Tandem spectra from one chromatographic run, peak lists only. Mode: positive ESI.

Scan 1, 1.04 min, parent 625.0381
    (477.9900, 4)
    (540.0057, 11)
    (558.0168, 4)
    (622.0292, 100)
    (623.0317, 19)

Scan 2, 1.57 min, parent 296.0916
    (168.0827, 4)
    (200.0704, 7)
    (209.0859, 4)
    (228.1013, 4)
    (236.0690, 28)
    (237.0749, 6)
    (240.0627, 4)
    (268.0615, 16)
    (268.0995, 4)
    (296.0919, 100)

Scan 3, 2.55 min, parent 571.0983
    (279.0907, 4)
    (293.0132, 17)
    (301.0733, 100)
    (302.0748, 15)
    (303.0709, 5)

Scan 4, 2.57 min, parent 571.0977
    (226.0238, 3)
    (293.0138, 15)
    (301.0730, 100)
    (302.0757, 14)
    (303.0716, 5)

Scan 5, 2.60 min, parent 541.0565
    (108.0440, 7)
    (116.0272, 3)
    (156.0111, 100)
    (157.0154, 8)
    (158.0082, 4)
    (271.0319, 76)
    (272.0353, 13)
    (273.0280, 8)

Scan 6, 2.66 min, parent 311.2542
    (182.0614, 9)
    (210.0548, 11)
    (210.0914, 7)
    (236.0737, 5)
    (238.0862, 100)
    (239.0873, 17)
    (282.0762, 19)

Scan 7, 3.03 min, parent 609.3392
    (608.3223, 2)
    (609.2709, 3)
    (609.3417, 100)

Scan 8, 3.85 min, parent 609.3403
    (297.2392, 6)
    (298.2435, 2)
    (333.0616, 27)
    (334.0648, 6)
    (367.0323, 2)
    (385.0459, 4)
    (607.3222, 11)
    (609.3389, 100)

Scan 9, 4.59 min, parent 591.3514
    (233.1317, 12)
    (278.1904, 100)
    (279.1931, 20)

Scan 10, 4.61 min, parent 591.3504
    (233.1320, 12)
    (234.1340, 3)
    (278.1904, 100)
    (279.1937, 22)

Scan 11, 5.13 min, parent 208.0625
    (70.9816, 6)
    (88.9889, 6)
    (156.0775, 7)
    (184.1111, 100)
    (185.1143, 7)
    (196.1094, 7)

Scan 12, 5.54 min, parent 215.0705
    (56.9669, 3)
    (71.9531, 5)
    (84.9963, 4)
    (103.0066, 7)
    (121.0172, 8)
    (139.0261, 3)
    (156.0804, 6)
    (184.1119, 100)
    (185.1154, 15)
    (212.1063, 85)
    (213.1093, 13)

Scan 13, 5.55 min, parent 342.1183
    (184.1119, 7)
    (212.1073, 9)
    (258.0803, 5)
    (268.0965, 100)
    (269.1002, 22)
    (276.0914, 12)
    (286.1081, 7)
    (294.1007, 11)
    (298.0749, 4)
    (314.0865, 15)
    (316.0850, 11)
    (319.0968, 5)
    (328.1023, 17)
    (333.1138, 5)
    (334.0970, 14)
    (342.1181, 14)

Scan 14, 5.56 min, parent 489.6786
    (268.0971, 32)
    (269.1003, 6)
    (276.0910, 4)
    (305.0822, 6)
    (314.0864, 27)
    (316.0858, 3)
    (319.0978, 16)
    (328.1020, 52)
    (329.1046, 5)
    (333.1135, 43)
    (334.1108, 5)
    (342.1176, 100)
    (343.1204, 12)
    (388.1072, 9)
    (489.6787, 8)

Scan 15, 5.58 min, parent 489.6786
    (268.0969, 47)
    (269.0997, 8)
    (276.0911, 5)
    (286.1077, 4)
    (294.1015, 5)
    (305.0827, 8)
    (314.0862, 36)
    (316.0866, 4)
    (319.0977, 17)
    (328.1017, 65)
    (329.1045, 6)
    (333.1132, 38)
    (334.1064, 5)
    (342.1175, 100)
    (343.1209, 11)
    (378.0868, 4)
    (388.1072, 12)
    (489.6786, 6)

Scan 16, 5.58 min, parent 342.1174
    (184.1133, 5)
    (212.1075, 13)
    (240.0753, 3)
    (258.0768, 6)
    (268.0964, 100)
    (269.1020, 15)
    (276.0909, 11)
    (286.1090, 7)
    (294.1014, 12)
    (298.0774, 6)
    (314.0857, 18)
    (316.0905, 11)
    (317.0876, 3)
    (319.0954, 3)
    (328.1016, 12)
    (333.1201, 4)
    (334.0976, 15)
    (342.1190, 14)

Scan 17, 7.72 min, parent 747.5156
    (184.0735, 100)
    (185.0772, 5)
    (195.0024, 38)
    (239.2353, 9)
    (313.2741, 5)
    (339.2890, 8)
    (551.5057, 10)
    (573.4831, 5)
    (575.5061, 20)
    (576.5141, 12)
    (577.5197, 34)
    (578.5269, 10)
    (745.4973, 8)

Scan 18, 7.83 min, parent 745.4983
    (184.0735, 100)
    (185.0733, 7)
    (195.0030, 74)
    (239.2365, 10)
    (551.5046, 17)
    (552.5035, 6)
    (575.5045, 27)
    (577.5200, 23)
    (745.5062, 11)

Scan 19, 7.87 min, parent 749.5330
    (184.0727, 100)
    (185.0739, 10)
    (195.0039, 20)
    (265.2504, 5)
    (339.2818, 4)
    (478.3257, 7)
    (552.5035, 5)
    (575.4987, 26)
    (576.5139, 12)
    (577.5179, 49)
    (578.5279, 13)
    (746.4977, 6)

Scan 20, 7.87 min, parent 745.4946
    (184.0736, 100)
    (195.0032, 58)
    (551.5057, 11)
    (552.5073, 6)
    (575.5006, 26)
    (576.5032, 8)
    (577.5172, 27)
    (578.5259, 4)
    (745.5004, 14)

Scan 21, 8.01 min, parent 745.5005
    (146.9826, 5)
    (184.0725, 100)
    (185.0745, 6)
    (195.0032, 72)
    (196.0072, 4)
    (478.3273, 4)
    (551.5027, 10)
    (552.5138, 9)
    (575.5065, 28)
    (576.5061, 10)
    (577.5164, 27)
    (745.4952, 12)

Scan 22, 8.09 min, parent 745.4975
    (146.9832, 6)
    (184.0732, 100)
    (185.0750, 6)
    (195.0019, 74)
    (239.2379, 14)
    (478.3208, 5)
    (551.5009, 21)
    (552.5043, 5)
    (573.4855, 4)
    (575.5062, 32)
    (576.5121, 15)
    (577.5204, 27)
    (578.5200, 5)
    (745.4958, 12)

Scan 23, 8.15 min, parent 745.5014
    (146.9826, 3)
    (184.0730, 100)
    (185.0756, 4)
    (195.0032, 51)
    (339.2948, 4)
    (478.3301, 3)
    (551.5042, 16)
    (552.5095, 5)
    (553.5121, 3)
    (573.4797, 4)
    (575.5089, 23)
    (576.5081, 8)
    (577.5209, 16)
    (745.5021, 13)

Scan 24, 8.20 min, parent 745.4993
    (109.1027, 3)
    (184.0739, 100)
    (185.0766, 5)
    (195.0029, 48)
    (239.2378, 5)
    (337.2703, 3)
    (551.5000, 9)
    (552.5065, 5)
    (573.4910, 4)
    (575.5020, 22)
    (576.5099, 7)
    (577.5206, 14)
    (578.5282, 3)

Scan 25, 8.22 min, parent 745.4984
    (184.0737, 100)
    (195.0015, 46)
    (239.2377, 6)
    (478.3354, 3)
    (551.5021, 8)
    (552.5090, 3)
    (573.4883, 6)
    (575.5024, 19)
    (576.5103, 10)
    (577.5203, 17)
    (745.4982, 9)

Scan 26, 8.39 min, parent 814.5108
    (146.9817, 47)
    (184.0746, 62)
    (185.0825, 7)
    (478.3267, 6)
    (551.5021, 19)
    (573.4875, 18)
    (574.4847, 11)
    (697.4802, 44)
    (698.4811, 22)
    (699.4785, 6)
    (756.5501, 100)
    (757.5568, 55)
    (758.5543, 10)
    (814.5134, 13)

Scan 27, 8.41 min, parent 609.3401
    (607.3224, 6)
    (609.3391, 100)

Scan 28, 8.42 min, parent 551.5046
    (313.2031, 47)
    (331.2140, 100)
    (478.3305, 100)
    (479.3313, 39)

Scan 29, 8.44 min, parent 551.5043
    (298.3518, 24)
    (313.2059, 58)
    (331.2161, 89)
    (478.3319, 100)
    (551.4984, 62)

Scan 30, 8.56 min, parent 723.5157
    (95.0863, 8)
    (184.0731, 100)
    (185.0771, 7)
    (239.2386, 17)
    (313.2753, 19)
    (314.2790, 5)
    (549.4865, 11)
    (551.5038, 100)
    (552.5053, 45)
    (553.5087, 11)
    (720.5645, 5)
    (721.5878, 5)

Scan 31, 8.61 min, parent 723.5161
    (184.0732, 100)
    (185.0757, 7)
    (239.2359, 15)
    (313.2728, 9)
    (549.4930, 5)
    (550.4986, 4)
    (551.5037, 98)
    (552.5052, 33)
    (553.5118, 9)
    (720.5804, 5)

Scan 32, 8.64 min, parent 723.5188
    (123.1176, 5)
    (184.0726, 100)
    (185.0742, 14)
    (239.2355, 8)
    (313.2738, 14)
    (478.3278, 6)
    (551.5038, 76)
    (552.5071, 39)
    (553.5065, 8)
    (720.5613, 5)
    (721.5867, 5)

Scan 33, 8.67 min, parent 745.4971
    (184.0729, 100)
    (185.0726, 3)
    (195.0043, 28)
    (551.5029, 8)
    (575.5071, 16)
    (576.5073, 4)
    (577.5204, 13)
    (745.4971, 7)

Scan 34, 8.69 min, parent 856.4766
    (303.9898, 6)
    (305.9803, 100)
    (306.9803, 16)
    (307.9891, 6)
    (478.3272, 7)
    (551.5066, 7)
    (552.4999, 4)
    (756.5468, 4)
    (856.4775, 44)

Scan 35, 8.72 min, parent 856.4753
    (305.9796, 100)
    (306.9776, 22)
    (307.9775, 10)
    (478.3313, 7)
    (552.5044, 5)
    (854.4647, 5)
    (856.4751, 44)

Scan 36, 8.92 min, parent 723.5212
    (184.0730, 100)
    (185.0786, 8)
    (239.2378, 9)
    (313.2720, 14)
    (478.3324, 5)
    (551.5045, 70)
    (552.5065, 29)
    (553.5096, 6)
    (720.5561, 6)
    (721.5964, 9)

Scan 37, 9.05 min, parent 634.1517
    (223.0654, 28)
    (225.0434, 14)
    (286.0095, 13)
    (287.0035, 11)
    (299.0641, 15)
    (300.0624, 11)
    (355.0720, 9)
    (357.0647, 27)
    (358.0686, 14)
    (361.0269, 14)
    (362.0269, 11)
    (634.1526, 100)

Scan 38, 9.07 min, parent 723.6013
    (184.0736, 3)
    (551.5050, 2)
    (552.5078, 1)
    (723.6014, 100)

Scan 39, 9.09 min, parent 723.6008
    (184.0730, 14)
    (185.0753, 1)
    (239.2324, 1)
    (313.2718, 2)
    (478.3283, 1)
    (549.4890, 1)
    (551.5018, 7)
    (552.5066, 4)
    (720.5926, 1)
    (721.6011, 1)
    (723.6003, 100)

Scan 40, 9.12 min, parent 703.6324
    (184.0724, 4)
    (355.2979, 1)
    (356.3012, 1)
    (384.3252, 6)
    (385.3282, 2)
    (401.3542, 3)
    (402.3541, 1)
    (665.5945, 2)
    (666.5972, 1)
    (703.6326, 100)

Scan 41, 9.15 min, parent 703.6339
    (105.0711, 3)
    (117.0723, 3)
    (131.0871, 4)
    (184.0719, 37)
    (355.2943, 6)
    (384.3266, 39)
    (385.3311, 18)
    (401.3536, 18)
    (402.3499, 6)
    (665.5930, 10)
    (666.5999, 6)
    (682.5894, 7)
    (683.6093, 4)
    (703.6310, 100)

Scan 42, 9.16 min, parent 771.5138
    (146.9807, 11)
    (184.0716, 32)
    (195.0030, 100)
    (433.2321, 5)
    (478.3259, 5)
    (551.5025, 6)
    (565.5098, 5)
    (575.5074, 6)
    (577.5200, 18)
    (578.5197, 14)
    (587.4974, 7)
    (599.5020, 11)
    (600.5114, 5)
    (603.5309, 4)
    (711.4916, 6)
    (768.4810, 6)
    (769.4971, 9)
    (771.5206, 26)

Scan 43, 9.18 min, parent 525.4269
    (171.0138, 6)
    (271.1301, 17)
    (439.3209, 6)
    (440.3220, 5)
    (507.4168, 84)
    (508.4182, 38)
    (509.4040, 19)
    (522.5972, 39)
    (523.6010, 25)
    (525.4277, 100)

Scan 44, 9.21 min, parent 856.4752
    (283.9969, 3)
    (303.9879, 3)
    (305.9807, 100)
    (306.9821, 13)
    (307.9781, 4)
    (478.3289, 3)
    (551.5066, 4)
    (856.4770, 35)

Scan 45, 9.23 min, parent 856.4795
    (104.1100, 3)
    (303.9826, 3)
    (305.9792, 100)
    (306.9802, 16)
    (307.9811, 5)
    (478.3301, 3)
    (551.5002, 3)
    (856.4769, 39)

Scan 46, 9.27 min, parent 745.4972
    (184.0736, 100)
    (195.0015, 23)
    (551.5057, 8)
    (575.5014, 10)
    (576.5110, 4)
    (577.5190, 9)
    (745.4982, 8)

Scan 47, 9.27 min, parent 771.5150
    (95.0866, 8)
    (146.9830, 9)
    (184.0728, 32)
    (195.0029, 100)
    (196.0042, 5)
    (239.2371, 6)
    (478.3288, 10)
    (479.3310, 4)
    (575.5054, 4)
    (576.4860, 4)
    (577.5224, 20)
    (578.5164, 7)
    (599.5067, 8)
    (711.4947, 6)
    (768.4995, 5)
    (769.5026, 11)
    (771.5159, 26)

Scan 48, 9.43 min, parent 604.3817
    (163.0742, 14)
    (177.1281, 100)
    (178.1292, 13)
    (207.1023, 53)
    (219.1411, 23)
    (263.1630, 46)
    (264.1645, 19)
    (601.4701, 16)

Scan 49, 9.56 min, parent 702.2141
    (167.0550, 17)
    (184.0728, 10)
    (223.0639, 49)
    (224.0622, 13)
    (225.0429, 13)
    (281.0541, 13)
    (285.0088, 34)
    (299.0596, 46)
    (300.0640, 12)
    (301.0599, 10)
    (355.0686, 100)
    (356.0705, 33)
    (357.0676, 18)
    (359.0296, 54)
    (360.0277, 11)
    (371.1030, 25)
    (429.0889, 18)
    (445.1205, 11)

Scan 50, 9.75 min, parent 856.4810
    (190.9018, 5)
    (303.9836, 7)
    (305.9801, 100)
    (306.9818, 14)
    (307.9790, 3)
    (551.5027, 5)
    (856.4795, 37)

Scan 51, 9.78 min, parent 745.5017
    (184.0727, 100)
    (195.0026, 70)
    (239.2359, 3)
    (337.2802, 3)
    (551.5026, 10)
    (552.5048, 6)
    (575.5008, 14)
    (576.5129, 5)
    (577.5192, 19)
    (745.5010, 11)

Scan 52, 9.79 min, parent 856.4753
    (303.9846, 5)
    (305.9791, 100)
    (306.9831, 11)
    (307.9863, 5)
    (854.4860, 4)
    (856.4782, 32)

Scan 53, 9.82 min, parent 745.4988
    (125.0014, 3)
    (176.9943, 4)
    (184.0740, 100)
    (185.0764, 8)
    (195.0026, 69)
    (196.0047, 4)
    (551.4976, 14)
    (552.5045, 7)
    (573.4783, 4)
    (575.5062, 13)
    (576.5074, 8)
    (577.5217, 20)
    (578.5283, 5)
    (745.4985, 16)

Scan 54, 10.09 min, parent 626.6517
    (190.9015, 11)
    (245.9330, 4)
    (292.9327, 3)
    (416.9800, 3)
    (456.9916, 5)
    (458.9887, 4)
    (475.9946, 3)
    (478.9992, 4)
    (541.0052, 18)
    (542.0128, 7)
    (559.0222, 7)
    (560.0184, 4)
    (622.0231, 4)
    (623.0308, 100)
    (624.0350, 65)
    (625.0333, 10)

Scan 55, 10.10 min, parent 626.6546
    (190.8986, 5)
    (351.9645, 4)
    (393.9698, 4)
    (456.9944, 6)
    (478.9918, 6)
    (540.0048, 6)
    (541.0103, 20)
    (542.0118, 12)
    (558.0236, 4)
    (559.0142, 9)
    (622.0276, 4)
    (623.0320, 100)
    (623.3255, 4)
    (624.0334, 72)
    (625.0344, 12)

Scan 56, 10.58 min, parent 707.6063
    (190.9023, 7)
    (705.5033, 2)
    (705.5947, 4)
    (707.6057, 100)

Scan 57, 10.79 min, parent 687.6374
    (190.9008, 44)
    (191.9050, 5)
    (685.4381, 11)
    (685.6090, 6)
    (687.6395, 100)

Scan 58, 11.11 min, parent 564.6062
    (90.9768, 9)
    (158.9650, 22)
    (564.6069, 100)

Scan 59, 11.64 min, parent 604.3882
    (90.9755, 16)
    (121.0630, 12)
    (163.0742, 12)
    (177.1284, 100)
    (207.0986, 47)
    (219.1404, 13)
    (263.1649, 52)
    (264.1682, 16)

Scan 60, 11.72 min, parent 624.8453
    (158.9657, 4)
    (477.9868, 4)
    (540.0037, 10)
    (558.0173, 6)
    (622.0276, 100)
    (623.0345, 16)

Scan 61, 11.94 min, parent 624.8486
    (158.9637, 4)
    (393.9677, 4)
    (477.9916, 4)
    (540.0052, 12)
    (622.0279, 100)
    (623.0363, 17)

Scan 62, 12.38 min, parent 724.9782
    (264.8734, 4)
    (602.0129, 4)
    (622.0348, 4)
    (681.9548, 5)
    (701.9630, 100)
    (702.9619, 15)
    (703.9598, 45)
    (704.9522, 5)
    (711.9522, 11)
    (713.9435, 5)
    (724.9818, 4)

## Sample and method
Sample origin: Mus musculus
Instrument: maXis
Study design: Untargeted LC-MS/MS metabolomics of mouse samples in a study of e-cigarette vapor exposure.
Method: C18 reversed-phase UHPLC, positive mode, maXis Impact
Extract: methanol
Run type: standard
Material: standard mix
Study: SEED - - E-cig
